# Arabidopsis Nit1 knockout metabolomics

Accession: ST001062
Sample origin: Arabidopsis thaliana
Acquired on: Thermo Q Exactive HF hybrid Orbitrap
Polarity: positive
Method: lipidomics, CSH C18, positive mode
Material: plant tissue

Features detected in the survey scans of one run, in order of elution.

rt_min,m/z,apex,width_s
6.74,786.605,6.0e5,3
6.74,211.168,5.8e5,3
6.74,814.632,5.1e5,8
6.75,886.693,1.8e6,3
6.75,478.390,1.0e6,41
6.75,575.516,6.4e5,3
6.75,664.604,6.1e5,3
6.75,889.747,5.9e5,3
6.75,882.644,5.4e5,4
6.75,907.596,3.9e6,3
6.76,891.541,5.6e5,3
6.77,586.542,1.9e6,4
6.77,551.504,1.6e6,3
6.78,591.497,1.9e6,4
6.78,214.102,1.3e6,12
6.80,131.163,1.7e6,5
6.80,200.074,7.0e5,60
6.81,751.639,1.1e6,4
6.82,791.632,7.9e5,4
6.83,786.676,8.7e5,5
6.84,553.441,5.3e6,5
6.84,612.557,3.3e6,4
6.84,617.513,2.6e6,3
6.84,748.661,1.9e6,4
6.84,693.565,1.9e6,5
6.84,753.617,7.5e5,4
6.84,552.433,7.4e5,5
6.84,640.589,5.9e5,4
6.84,863.696,5.7e5,4
6.86,688.610,1.2e6,5
6.87,842.665,4.3e6,3
6.87,894.620,3.0e6,5
6.87,784.661,2.1e6,4
6.87,749.624,1.3e6,4
6.87,1023.702,1.1e6,3
6.87,916.603,1.1e6,5
6.87,922.292,1.0e6,3
6.87,923.293,1.0e6,2
6.87,789.617,8.4e5,4
6.87,258.098,6.5e5,60
6.87,695.614,5.7e5,5
6.87,191.107,1.4e6,4
6.88,760.699,9.4e5,4
6.88,822.566,5.9e5,11
6.89,664.625,2.3e6,4
6.89,714.657,1.0e6,4
6.89,214.101,8.5e5,5
6.89,732.667,2.9e6,4
6.89,638.609,2.5e6,4
6.89,737.622,1.5e6,5
6.89,848.582,1.4e6,5
6.89,660.591,1.1e6,4
6.89,686.608,1.0e6,4
6.90,617.603,9.3e5,4
6.93,424.794,1.9e6,6
6.93,850.676,2.5e6,3
6.93,828.694,1.7e6,3
6.93,857.628,1.4e6,4
6.93,656.620,1.1e6,3
6.93,682.636,1.0e6,2
6.93,325.221,9.1e5,44
6.93,411.786,8.8e5,14
6.93,812.618,8.7e5,4
6.93,805.611,7.0e5,3
6.93,704.618,6.8e5,2
6.93,678.603,6.2e5,3
6.93,188.055,6.0e5,44
6.95,214.080,1.5e6,58
6.95,214.101,1.1e6,14
6.95,236.074,9.6e5,30
6.96,901.549,2.5e6,4
6.96,887.570,1.8e6,4
6.96,668.620,8.2e5,4
6.96,923.530,6.3e5,3
6.96,690.602,5.8e5,4
6.96,909.552,5.3e5,3
6.99,721.612,5.4e5,4
7.00,666.605,7.4e5,4
7.02,413.267,1.6e6,19
7.02,648.536,1.5e6,4
7.02,436.343,1.2e6,29
7.02,870.599,7.2e5,3
7.02,242.121,6.6e5,64
7.02,425.379,5.2e5,4
7.02,247.167,5.1e5,60
7.03,324.217,4.1e6,47
7.03,821.680,2.4e6,4
7.03,848.617,2.2e6,3
7.03,206.090,1.1e6,62
7.03,844.756,9.7e5,6
7.03,906.702,9.0e5,3
7.03,1007.718,6.3e5,3
7.03,156.113,1.1e6,46
7.03,494.530,7.5e5,3
7.04,845.586,5.9e5,5
7.04,882.644,5.7e5,4
7.05,822.600,4.0e6,5
7.05,281.165,9.3e5,61
7.06,868.681,1.9e6,4
7.06,807.537,7.1e5,5
7.06,214.102,1.3e6,9
7.08,880.686,2.3e6,4
7.08,858.705,1.7e6,5
7.08,806.535,1.3e6,5
7.08,1049.712,8.5e5,3
7.09,679.619,1.5e6,3
7.09,844.582,1.1e6,5
7.09,209.081,8.7e5,9
7.09,191.071,8.0e5,2
7.09,737.623,7.6e5,4
7.09,426.304,5.8e5,6
7.10,784.661,5.2e6,5
7.10,789.616,1.9e6,4
7.10,812.693,8.3e5,4
7.11,826.673,7.2e5,6
7.11,214.078,1.4e6,124
7.11,159.031,8.7e5,20
7.11,219.048,7.9e5,44
7.12,746.610,1.1e6,4
7.13,803.597,3.5e6,6
7.13,750.627,8.0e5,4
7.13,434.826,6.3e5,6
7.13,827.676,5.2e5,5
7.14,828.762,2.0e6,4
7.16,800.729,5.1e6,4
7.16,697.630,1.2e6,4
7.16,209.081,8.1e5,5
7.16,144.175,5.4e5,37
7.16,827.740,5.0e5,4
7.17,845.628,1.8e6,3
7.19,470.436,2.4e6,4
7.19,818.226,5.9e5,4
7.19,214.100,1.0e6,2
7.19,819.228,5.2e5,3
7.20,787.601,5.0e6,7
7.21,840.673,2.4e6,4
7.21,810.677,2.0e6,7
7.21,448.841,1.8e6,3
7.21,666.640,1.5e6,5
7.21,160.023,6.1e5,44
7.22,640.624,1.8e6,3
7.22,896.674,1.3e6,4
7.22,214.102,1.3e6,3
7.22,852.672,1.3e6,3
7.22,216.095,9.4e5,45
7.22,597.468,5.2e5,3
7.23,765.617,3.0e6,3
7.24,708.651,1.3e6,4
7.24,593.277,1.1e6,3
7.24,652.625,9.1e5,3
7.24,872.024,8.2e5,3
7.24,809.553,7.9e5,2
7.24,813.565,7.3e5,3
7.24,690.508,7.2e5,3
7.24,871.106,1.3e6,4
7.24,872.106,8.7e5,2
7.24,909.528,8.5e5,7
7.25,856.550,1.6e6,4
7.26,218.147,5.0e6,5
7.26,870.563,1.6e6,3
7.26,840.956,1.5e6,3
7.26,784.549,1.4e6,3
7.26,903.896,1.4e6,4
7.26,812.560,1.2e6,5
7.26,841.908,8.8e5,4
7.26,904.952,8.0e5,4
7.29,828.692,1.8e6,4
7.29,896.562,5.1e5,5
7.29,978.753,7.2e5,4
7.30,850.598,1.7e6,3
7.30,868.646,1.3e6,4
7.30,998.745,6.8e5,3
7.30,575.504,5.6e5,2
7.30,712.493,5.2e5,2
7.31,425.802,1.3e6,6
7.31,620.577,2.0e6,3
7.31,882.645,1.4e6,3
7.31,704.617,1.1e6,4
7.32,163.133,1.9e6,101
7.32,816.724,7.8e5,3
7.33,214.102,1.2e6,6
7.33,160.023,6.5e5,6
7.34,747.681,2.2e6,6
7.34,898.735,1.4e6,6
7.34,805.685,1.1e6,3
7.34,720.631,6.7e5,3
7.34,799.645,5.7e5,5
7.34,302.145,8.0e5,8
7.35,920.718,6.3e5,4
7.36,163.133,2.0e6,13
7.36,608.542,6.7e5,5
7.36,214.106,5.3e5,8
7.36,325.221,7.4e5,9
7.36,229.123,6.4e5,4
7.37,787.601,4.6e6,6
7.37,814.633,2.7e6,4
7.37,901.548,1.2e6,5
7.37,721.597,1.1e6,3
7.37,764.635,5.3e5,3
7.38,810.678,1.8e6,5
